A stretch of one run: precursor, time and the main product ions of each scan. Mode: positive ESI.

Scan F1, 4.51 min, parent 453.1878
peak 85.0235 14
peak 151.0915 15
peak 163.1346 17
peak 177.1210 12
peak 193.1590 13
peak 229.1181 12
peak 243.2293 18
peak 249.1876 12
peak 254.1934 14
peak 255.1460 15
peak 291.1111 11
peak 294.2482 13
peak 307.1268 12
peak 317.1950 14
peak 319.1619 16
peak 331.1344 12
peak 397.3040 14
peak 415.2848 12
peak 419.3176 14
peak 435.2912 15
peak 435.3123 23
peak 437.3409 30
peak 450.3203 13
peak 451.1771 21
peak 451.2349 12
peak 451.3054 16
peak 451.3333 19
peak 453.1885 999

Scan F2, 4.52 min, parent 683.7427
peak 89.0541 51
peak 102.0621 33
peak 133.0809 83
peak 144.0723 42
peak 161.1109 30
peak 166.0892 46
peak 177.1098 75
peak 188.1031 46
peak 221.1354 44
peak 254.1391 36
peak 291.2318 36
peak 337.1057 64
peak 338.1047 90
peak 365.1391 73
peak 366.1392 88
peak 367.1394 60
peak 407.1988 35
peak 408.2113 30
peak 451.2291 39
peak 495.2425 36
peak 663.4158 39
peak 676.4152 43
peak 680.4610 185
peak 681.3939 111
peak 681.4471 54
peak 681.7463 160
peak 682.0726 129
peak 683.7333 999

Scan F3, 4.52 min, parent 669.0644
peak 89.0548 44
peak 117.0900 27
peak 121.0613 32
peak 127.1414 31
peak 133.0807 177
peak 166.0864 43
peak 177.1087 63
peak 188.1012 25
peak 199.1213 41
peak 210.1116 52
peak 221.1356 80
peak 247.2044 29
peak 289.1853 31
peak 291.2308 27
peak 311.2007 29
peak 367.2419 24
peak 407.1983 38
peak 451.2347 50
peak 495.2579 26
peak 654.3799 25
peak 661.3930 55
peak 661.7317 25
peak 666.4173 66
peak 666.7150 114
peak 667.0594 135
peak 667.4028 240
peak 667.4697 25
peak 669.0585 999

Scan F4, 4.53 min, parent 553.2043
peak 89.0537 25
peak 102.0602 14
peak 106.0441 9
peak 124.0788 10
peak 133.0805 19
peak 149.0565 17
peak 177.1078 14
peak 188.1008 20
peak 193.0853 15
peak 199.1224 11
peak 209.1136 9
peak 255.2359 9
peak 291.2258 8
peak 293.2104 9
peak 333.0919 35
peak 388.3051 67
peak 389.3033 11
peak 431.1663 22
peak 432.1699 9
peak 433.1804 7
peak 537.3443 8
peak 550.0609 11
peak 550.3319 20
peak 551.3208 126
peak 551.5662 17
peak 551.6055 8
peak 551.6560 66
peak 553.2039 999

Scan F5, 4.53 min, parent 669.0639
peak 80.0480 31
peak 85.0948 27
peak 89.0537 82
peak 121.0584 38
peak 124.0773 25
peak 133.0814 120
peak 144.0723 63
peak 146.0896 32
peak 165.0898 37
peak 166.0864 46
peak 177.1072 82
peak 188.0998 37
peak 210.1137 26
peak 221.1339 52
peak 247.2025 52
peak 254.1404 35
peak 276.1577 33
peak 311.2025 33
peak 363.1709 30
peak 365.1311 35
peak 407.2074 26
peak 451.2276 47
peak 495.2516 39
peak 666.0906 26
peak 666.7247 70
peak 667.0663 194
peak 667.4020 221
peak 669.0588 999

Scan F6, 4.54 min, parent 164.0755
peak 105.0280 999
peak 106.0312 91
peak 164.0762 311

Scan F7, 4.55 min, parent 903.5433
peak 85.0940 8
peak 89.0538 20
peak 133.0810 53
peak 144.0719 8
peak 166.0866 12
peak 177.1096 33
peak 210.1142 9
peak 221.1329 7
peak 247.2021 14
peak 289.1927 10
peak 291.2306 31
peak 312.1799 7
peak 335.2581 7
peak 539.2860 8
peak 551.3031 8
peak 727.4319 14
peak 727.9359 10
peak 860.4850 10
peak 860.9852 11
peak 870.5325 7
peak 871.0442 7
peak 892.5397 8
peak 899.0916 7
peak 899.5930 11
peak 900.5323 21
peak 901.0635 138
peak 901.5611 165
peak 903.5392 999

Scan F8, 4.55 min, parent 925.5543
peak 87.0370 7
peak 89.0554 8
peak 117.0871 8
peak 133.0817 24
peak 166.0888 18
peak 177.1079 16
peak 210.1126 13
peak 221.1340 10
peak 247.2042 21
peak 255.1559 7
peak 265.1655 9
peak 291.2296 14
peak 292.2397 9
peak 309.1924 8
peak 397.2394 7
peak 407.2003 7
peak 451.2293 12
peak 727.4013 7
peak 749.4549 13
peak 749.9566 11
peak 750.4505 6
peak 892.5522 6
peak 893.0643 8
peak 921.6002 10
peak 922.5504 13
peak 923.0723 109
peak 923.5744 126
peak 925.5526 999

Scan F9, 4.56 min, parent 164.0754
peak 105.0282 999
peak 106.0314 99
peak 164.0753 321

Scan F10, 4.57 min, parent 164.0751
peak 105.0279 999
peak 106.0317 96
peak 164.0751 420

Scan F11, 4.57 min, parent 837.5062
peak 87.0373 14
peak 89.0531 27
peak 133.0817 72
peak 155.0950 12
peak 165.0891 9
peak 166.0867 9
peak 175.0931 10
peak 177.1089 44
peak 188.1014 9
peak 199.1234 11
peak 210.1144 10
peak 219.1200 15
peak 221.1368 33
peak 247.2031 18
peak 265.1630 14
peak 289.1871 9
peak 291.2314 31
peak 309.1888 8
peak 335.2555 11
peak 407.2054 10
peak 451.2326 11
peak 804.4988 18
peak 805.0013 21
peak 805.5054 11
peak 834.4923 37
peak 835.0159 140
peak 835.5214 143
peak 837.5000 999

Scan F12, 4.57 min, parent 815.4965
peak 87.0386 17
peak 89.0542 35
peak 121.0598 9
peak 124.0759 12
peak 131.0670 13
peak 133.0819 90
peak 155.0955 20
peak 166.0872 11
peak 175.0913 16
peak 177.1090 63
peak 188.1011 9
peak 199.1232 22
peak 210.1186 9
peak 219.1210 10
peak 221.1372 38
peak 243.1500 22
peak 247.2053 20
peak 265.1642 29
peak 287.1764 11
peak 291.2317 38
peak 335.2577 19
peak 782.4842 12
peak 782.9838 11
peak 811.5309 9
peak 812.4772 52
peak 813.0076 140
peak 813.5103 155
peak 815.4863 999

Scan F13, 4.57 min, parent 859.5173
peak 87.0376 14
peak 89.0546 33
peak 121.0588 13
peak 131.0662 12
peak 133.0812 58
peak 155.0959 13
peak 166.0864 17
peak 175.0947 14
peak 177.1096 35
peak 188.0999 11
peak 221.1367 25
peak 232.1301 15
peak 243.1521 11
peak 247.2032 23
peak 265.1655 17
peak 291.2281 27
peak 309.1897 12
peak 335.2583 16
peak 451.2241 14
peak 816.4565 11
peak 826.5033 34
peak 827.0051 27
peak 827.5187 13
peak 855.5751 13
peak 856.5014 45
peak 857.0311 142
peak 857.5341 157
peak 859.5134 999

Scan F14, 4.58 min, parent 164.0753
peak 105.0281 999
peak 106.0319 105
peak 164.0755 382

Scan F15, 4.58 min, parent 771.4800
peak 87.0385 162
peak 89.0538 486
peak 121.0598 107
peak 124.0760 140
peak 131.0655 156
peak 133.0813 967
peak 155.0952 271
peak 165.0881 127
peak 175.0955 157
peak 177.1088 840
peak 178.1128 100
peak 188.1008 138
peak 199.1223 234
peak 209.1146 118
peak 219.1190 99
peak 221.1376 461
peak 243.1507 298
peak 247.2048 312
peak 248.2085 108
peak 265.1637 245
peak 287.1782 127
peak 291.2310 435
peak 292.2346 136
peak 309.1901 103
peak 335.2571 124
peak 768.4514 477
peak 768.9755 999
peak 769.4838 828

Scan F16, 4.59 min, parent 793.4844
peak 87.0373 18
peak 89.0540 52
peak 124.0774 15
peak 133.0823 114
peak 146.0895 16
peak 155.0973 23
peak 165.0869 18
peak 166.0874 16
peak 177.1102 77
peak 188.1003 16
peak 199.1244 26
peak 221.1375 40
peak 232.1289 13
peak 243.1477 27
peak 247.2045 29
peak 265.1638 33
peak 291.2304 45
peak 309.1894 15
peak 311.1997 13
peak 335.2581 15
peak 353.2148 12
peak 451.2287 14
peak 760.4671 14
peak 782.9870 13
peak 790.4632 63
peak 790.9929 142
peak 791.4954 170
peak 793.4737 999

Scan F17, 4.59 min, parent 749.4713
peak 87.0374 130
peak 89.0535 529
peak 102.0625 103
peak 117.0859 85
peak 121.0594 130
peak 124.0761 131
peak 127.1428 89
peak 131.0658 115
peak 133.0812 999
peak 146.0903 159
peak 155.0949 213
peak 165.0874 159
peak 166.0870 120
peak 168.1035 85
peak 175.0943 100
peak 177.1096 787
peak 199.1230 180
peak 221.1366 464
peak 243.1494 294
peak 247.2036 291
peak 265.1626 269
peak 287.1772 114
peak 291.2308 430
peak 309.1884 142
peak 335.2562 114
peak 746.4385 376
peak 746.9637 749
peak 747.4665 658

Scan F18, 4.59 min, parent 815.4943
peak 87.0376 10
peak 89.0537 40
peak 124.0763 12
peak 133.0817 76
peak 144.0742 16
peak 155.0956 16
peak 166.0868 12
peak 177.1093 66
peak 188.1006 22
peak 199.1219 13
peak 210.1120 15
peak 221.1341 44
peak 243.1493 17
peak 247.2038 38
peak 265.1624 34
peak 287.1782 14
peak 291.2305 39
peak 309.1877 22
peak 311.2041 11
peak 333.2196 11
peak 782.4828 16
peak 782.9807 18
peak 783.4813 13
peak 811.5417 11
peak 812.4756 45
peak 813.0080 119
peak 813.5096 119
peak 815.4872 999

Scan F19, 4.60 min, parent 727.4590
peak 87.0386 135
peak 89.0536 560
peak 117.0852 113
peak 121.0602 102
peak 124.0770 132
peak 127.1433 133
peak 131.0653 146
peak 133.0814 999
peak 155.0956 356
peak 165.0891 143
peak 175.0934 192
peak 177.1095 955
peak 199.1230 347
peak 209.1155 96
peak 219.1211 94
peak 221.1364 672
peak 243.1504 501
peak 247.2045 233
peak 265.1638 380
peak 287.1764 151
peak 291.2296 455
peak 292.2346 106
peak 309.1917 97
peak 335.2575 182
peak 664.8961 92
peak 724.4280 353
peak 724.9528 879
peak 725.4568 711

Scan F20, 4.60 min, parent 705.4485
peak 133.0819 32
peak 365.1356 999
peak 366.1388 200

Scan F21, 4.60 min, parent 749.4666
peak 85.0951 103
peak 87.0380 180
peak 89.0538 550
peak 117.0850 98
peak 124.0760 112
peak 131.0661 176
peak 133.0819 956
peak 155.0965 275
peak 165.0863 150
peak 175.0925 115
peak 177.1092 735
peak 199.1236 266
peak 221.1369 410
peak 243.1505 306
peak 247.2036 268
peak 265.1634 250
peak 287.1758 118
peak 291.2306 466
peak 292.2325 102
peak 309.1902 142
peak 335.2567 159
peak 353.2167 102
peak 716.9477 137
peak 738.4580 102
peak 738.9577 120
peak 746.4407 389
peak 746.9664 999
peak 747.4683 871

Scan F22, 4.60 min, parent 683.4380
peak 87.0377 163
peak 89.0534 492
peak 121.0596 102
peak 124.0765 183
peak 127.1424 101
peak 131.0660 167
peak 133.0818 999
peak 146.0897 117
peak 155.0961 272
peak 165.0883 177
peak 168.1028 94
peak 175.0930 138
peak 177.1101 865
peak 199.1232 353
peak 221.1361 483
peak 243.1498 352
peak 247.2024 220
peak 265.1630 271
peak 291.2304 405
peak 292.2346 98
peak 309.1894 103
peak 335.2574 97
peak 365.1375 121
peak 366.1390 95
peak 680.4032 237
peak 680.9260 456
peak 681.4281 399
peak 681.9355 134

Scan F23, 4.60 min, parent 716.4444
peak 87.0381 193
peak 89.0535 693
peak 133.0815 999
peak 144.0734 396
peak 166.0862 290
peak 175.0934 200
peak 177.1095 696
peak 188.1013 338
peak 210.1145 275
peak 221.1358 259
peak 232.1280 395
peak 247.2047 316
peak 254.1430 397
peak 276.1538 194
peak 291.2301 510
peak 298.1673 212
peak 311.2001 311
peak 333.2138 272
peak 335.2559 168
peak 355.2278 269
peak 407.2021 228
peak 451.2282 234
peak 495.2552 191
peak 539.2823 168
peak 653.3669 158
peak 713.4113 327
peak 713.9167 244
peak 716.4459 616

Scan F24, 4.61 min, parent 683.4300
peak 85.0955 140
peak 87.0384 198
peak 89.0540 532
peak 117.0862 124
peak 121.0596 166
peak 124.0759 114
peak 127.1434 112
peak 131.0650 131
peak 133.0818 999
peak 146.0899 118
peak 155.0959 313
peak 165.0885 169
peak 175.0941 140
peak 177.1094 961
peak 199.1240 407
peak 221.1365 766
peak 243.1502 396
peak 247.2031 230
peak 265.1639 394
peak 287.1775 109
peak 291.2314 453
peak 309.1884 109
peak 335.2574 137
peak 672.4158 139
peak 672.9189 124
peak 680.3982 514
peak 680.9267 892
peak 681.4314 739

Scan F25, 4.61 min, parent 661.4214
peak 85.0965 86
peak 87.0374 124
peak 89.0537 561
peak 117.0853 74
peak 121.0595 120
peak 124.0760 154
peak 131.0654 100
peak 133.0820 999
peak 146.0895 114
peak 155.0955 267
peak 165.0894 116
peak 166.0888 77
peak 168.1030 69
peak 175.0947 89
peak 177.1094 645
peak 199.1236 277
peak 209.1153 85
peak 221.1360 383
peak 243.1501 198
peak 247.2039 269
peak 265.1640 192
peak 291.2311 380
peak 292.2368 80
peak 365.1355 281
peak 658.3890 243
peak 658.9146 339
peak 659.4135 266
peak 659.9164 92

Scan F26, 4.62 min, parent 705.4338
peak 89.0532 81
peak 124.0764 32
peak 133.0820 149
peak 155.0961 31
peak 177.1085 135
peak 199.1246 47
peak 221.1354 63
peak 243.1511 50
peak 247.2041 53
peak 291.2293 70
peak 365.1354 999
peak 366.1388 197
peak 702.4102 61
peak 702.9401 160
peak 703.4432 116

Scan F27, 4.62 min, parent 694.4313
peak 85.0949 165
peak 89.0538 655
peak 133.0817 999
peak 144.0728 334
peak 165.0867 173
peak 166.0856 397
peak 177.1084 482
peak 188.1002 296
peak 210.1142 228
peak 221.1351 208
peak 232.1282 403
peak 247.2069 202
peak 254.1406 257
peak 265.1660 152
peak 276.1556 286
peak 291.2321 513
peak 311.2021 214
peak 333.2137 213
peak 355.2264 226
peak 377.2384 166
peak 407.2035 254
peak 451.2288 359
peak 495.2552 172
peak 631.3582 151
peak 691.3976 425
peak 691.8965 265
peak 692.3988 160
peak 694.4330 590

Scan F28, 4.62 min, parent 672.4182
peak 85.0939 215
peak 89.0537 700
peak 133.0809 999
peak 144.0724 430
peak 147.0762 186
peak 165.0865 236
peak 166.0872 557
peak 177.1088 577
peak 188.0994 459
peak 210.1152 442
peak 221.1362 212
peak 232.1284 316
peak 247.2056 529
peak 254.1381 301
peak 276.1547 332
peak 291.2300 595
peak 298.1688 291
peak 311.1995 364
peak 333.2136 242
peak 333.7181 224
peak 355.2302 187
peak 377.2392 193
peak 407.2023 264
peak 451.2308 434
peak 495.2541 295
peak 669.3848 380
peak 669.8788 203
peak 672.4138 441

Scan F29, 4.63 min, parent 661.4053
peak 85.0948 16
peak 87.0384 21
peak 89.0541 64
peak 127.1433 15
peak 133.0816 139
peak 155.0953 34
peak 165.0871 16
peak 175.0944 12
peak 177.1087 116
peak 199.1235 47
peak 209.1149 14
peak 221.1365 69
peak 243.1499 34
peak 247.2038 25
peak 254.1408 12
peak 265.1630 40
peak 291.2307 46
peak 309.1880 19
peak 335.2581 12
peak 365.1357 14
peak 628.3894 14
peak 628.8959 12
peak 650.4032 18
peak 650.9067 20
peak 658.3857 38
peak 658.9150 117
peak 659.4169 90
peak 661.3957 999

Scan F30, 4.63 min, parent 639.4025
peak 85.0953 127
peak 87.0377 135
peak 89.0542 651
peak 102.0635 170
peak 121.0606 222
peak 124.0763 266
peak 127.1435 120
peak 131.0655 140
peak 133.0814 999
peak 146.0911 188
peak 155.0951 341
peak 165.0870 267
peak 166.0885 180
peak 175.0943 122
peak 177.1095 794
peak 199.1232 400
peak 221.1366 583
peak 243.1510 278
peak 247.2039 356
peak 265.1641 295
peak 291.2312 473
peak 292.2328 134
peak 335.2583 131
peak 628.8953 115
peak 636.3717 523
peak 636.8987 519
peak 637.4036 356
peak 637.9024 192

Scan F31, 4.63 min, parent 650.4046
peak 85.0951 205
peak 89.0535 756
peak 131.0656 164
peak 133.0815 999
peak 144.0736 267
peak 166.0876 597
peak 177.1086 662
peak 188.1006 489
peak 210.1138 366
peak 221.1355 176
peak 232.1283 358
peak 247.2049 424
peak 254.1403 318
peak 276.1537 299
peak 289.1898 190
peak 291.2311 512
peak 298.1695 164
peak 311.1997 305
peak 333.2129 325
peak 355.2277 173
peak 407.2047 275
peak 451.2300 260
peak 495.2554 271
peak 587.3307 144
peak 646.8718 170
peak 647.3714 470
peak 647.4323 153
peak 647.8704 216

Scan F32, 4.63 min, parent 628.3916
peak 85.0938 249
peak 89.0537 771
peak 133.0822 999
peak 144.0730 448
peak 165.0891 150
peak 166.0866 495
peak 175.0923 144
peak 177.1097 450
peak 188.1004 579
peak 210.1143 479
peak 221.1357 270
peak 232.1279 344
peak 247.2043 317
peak 254.1412 379
peak 276.1548 135
peak 289.1896 149
peak 291.2286 425
peak 292.2382 159
peak 298.1680 138
peak 311.2008 188
peak 311.7046 168
peak 333.2136 226
peak 407.2042 282
peak 445.3637 154
peak 451.2299 306
peak 495.2590 269
peak 625.3601 278
peak 628.3907 339

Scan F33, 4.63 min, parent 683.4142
peak 85.0939 14
peak 87.0383 27
peak 89.0533 48
peak 121.0606 16
peak 124.0758 16
peak 131.0656 18
peak 133.0817 105
peak 155.0962 24
peak 165.0885 21
peak 166.0876 27
peak 175.0948 16
peak 177.1093 91
peak 199.1225 37
peak 209.1143 13
peak 221.1371 40
peak 243.1509 26
peak 247.2036 32
peak 265.1631 33
peak 291.2320 47
peak 292.2331 11
peak 365.1364 15
peak 366.1373 11
peak 407.1997 11
peak 650.4067 12
peak 680.3987 33
peak 680.9266 111
peak 681.4303 73
peak 683.4083 999

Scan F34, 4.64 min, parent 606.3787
peak 85.0944 152
peak 89.0538 470
peak 121.0599 124
peak 133.0822 999
peak 144.0731 226
peak 165.0870 140
peak 166.0874 467
peak 177.1089 587
peak 188.1017 366
peak 210.1157 263
peak 232.1281 301
peak 247.2050 415
peak 254.1414 323
peak 276.1562 197
peak 289.1896 157
peak 291.2301 375
peak 292.2359 127
peak 311.2012 217
peak 333.2136 134
peak 335.2609 126
peak 355.2242 130
peak 407.2021 192
peak 451.2311 181
peak 495.2562 137
peak 543.3076 109
peak 543.8068 107
peak 603.3428 143
peak 603.4062 121

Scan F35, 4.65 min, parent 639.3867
peak 85.0952 21
peak 87.0379 11
peak 89.0537 66
peak 121.0593 15
peak 133.0816 85
peak 155.0958 29
peak 165.0897 16
peak 166.0848 14
peak 175.0941 10
peak 177.1087 80
peak 199.1218 28
peak 210.1144 10
peak 221.1362 34
peak 243.1489 22
peak 247.2056 27
peak 265.1630 23
peak 273.2228 10
peak 291.2307 33
peak 292.2360 13
peak 309.1883 11
peak 495.2549 14
peak 606.3753 21
peak 628.3906 22
peak 628.8957 11
peak 636.3725 38
peak 636.9035 77
peak 637.4061 55
peak 639.3824 999

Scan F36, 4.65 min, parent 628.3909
peak 85.0949 192
peak 89.0538 826
peak 133.0815 999
peak 144.0746 285
peak 165.0895 233
peak 166.0886 222
peak 177.1081 511
peak 188.1006 291
peak 210.1125 210
peak 221.1358 226
peak 232.1262 276
peak 247.2028 165
peak 254.1401 272
peak 257.2489 136
peak 276.1524 203
peak 289.1853 151
peak 291.2313 311
peak 303.2280 150
peak 311.2009 160
peak 311.7017 136
peak 333.2144 276
peak 355.2267 220
peak 451.2289 194
peak 495.2546 190
peak 624.8627 186
peak 625.3597 339
peak 625.8652 159
peak 628.3874 209

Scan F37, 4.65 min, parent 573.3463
peak 85.0948 21
peak 87.0392 12
peak 89.0538 57
peak 102.0628 12
peak 121.0596 24
peak 124.0771 23
peak 127.1435 12
peak 133.0817 112
peak 155.0951 34
peak 165.0869 43
peak 166.0884 12
peak 177.1095 99
peak 199.1233 52
peak 209.1156 19
peak 221.1387 50
peak 243.1503 25
peak 247.2024 21
peak 254.1402 12
peak 265.1626 15
peak 291.2337 37
peak 562.3492 22
peak 562.8514 15
peak 570.3348 49
peak 570.6657 14
peak 570.8593 43
peak 571.0049 13
peak 571.3651 45
peak 573.3425 999

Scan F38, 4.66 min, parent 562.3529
peak 85.0955 392
peak 89.0530 827
peak 127.1435 343
peak 133.0816 999
peak 165.0865 363
peak 166.0867 551
peak 177.1085 423
peak 188.1002 516
peak 210.1146 445
peak 221.1360 234
peak 227.1267 300
peak 232.1289 496
peak 247.2041 431
peak 254.1400 213
peak 276.1532 249
peak 289.1899 220
peak 291.2324 459
peak 311.2013 237
peak 333.7169 236
peak 371.2417 436
peak 397.2212 247
peak 407.2036 416
peak 415.2313 317
peak 451.2308 473
peak 495.2535 322
peak 499.2838 255
peak 541.3321 280
peak 559.3139 222

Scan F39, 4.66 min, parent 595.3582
peak 85.0955 10
peak 87.0385 15
peak 89.0538 67
peak 102.0621 12
peak 121.0596 17
peak 124.0755 15
peak 131.0658 10
peak 133.0810 67
peak 144.0735 10
peak 155.0937 22
peak 165.0898 19
peak 166.0887 22
peak 177.1084 74
peak 178.1132 10
peak 199.1218 25
peak 209.1146 14
peak 221.1357 32
peak 227.1996 9
peak 243.1492 13
peak 247.2014 20
peak 265.1611 30
peak 291.2303 32
peak 584.3640 17
peak 584.8651 16
peak 592.3459 59
peak 592.8688 47
peak 593.3732 34
peak 595.3558 999

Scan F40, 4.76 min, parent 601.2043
peak 85.0934 11
peak 89.0543 9
peak 117.0862 6
peak 133.0809 38
peak 134.0859 8
peak 155.0954 6
peak 175.0984 6
peak 177.1071 24
peak 221.1380 7
peak 227.1273 5
peak 233.0735 20
peak 234.0778 10
peak 319.2206 6
peak 365.1415 6
peak 371.2165 7
peak 381.0963 53
peak 382.0989 17
peak 479.1653 13
peak 480.1774 6
peak 539.4004 6
peak 583.4440 17
peak 595.3744 10
peak 596.3840 8
peak 597.3956 13
peak 598.3845 20
peak 598.4353 9
peak 599.3907 8
peak 601.2047 999

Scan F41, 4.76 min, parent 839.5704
peak 89.0548 6
peak 835.5522 7
peak 835.6147 16
peak 836.5095 7
peak 836.6435 6
peak 837.0076 8
peak 837.4971 6
peak 837.5507 12
peak 839.5709 999

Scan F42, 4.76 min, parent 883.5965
peak 133.0813 8
peak 879.6514 19
peak 880.6462 8
peak 881.5439 7
peak 881.5757 8
peak 883.5967 999

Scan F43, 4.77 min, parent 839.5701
peak 835.6168 14
peak 836.6210 10
peak 837.5599 6
peak 839.5698 999

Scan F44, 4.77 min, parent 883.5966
peak 879.6519 16
peak 880.6534 8
peak 883.5962 999

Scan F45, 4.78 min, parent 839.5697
peak 835.6161 15
peak 836.6231 9
peak 839.5703 999

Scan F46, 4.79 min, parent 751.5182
peak 749.4797 5
peak 751.5180 999

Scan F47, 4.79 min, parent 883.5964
peak 879.6443 18
peak 880.6470 9
peak 883.5966 999

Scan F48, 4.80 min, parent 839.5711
peak 835.6151 15
peak 836.6152 9
peak 839.5703 999

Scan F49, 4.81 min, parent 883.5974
peak 879.6409 23
peak 880.6440 17
peak 881.6504 6
peak 883.5967 999

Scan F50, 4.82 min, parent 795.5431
peak 791.5928 9
peak 795.5444 999

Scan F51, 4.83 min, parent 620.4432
peak 540.0056 25
peak 620.4432 999

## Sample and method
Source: Homo sapiens
Acquired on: maXis
Material: skin
Clinical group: healthy
Dataset: DrugMetabolism
Accession: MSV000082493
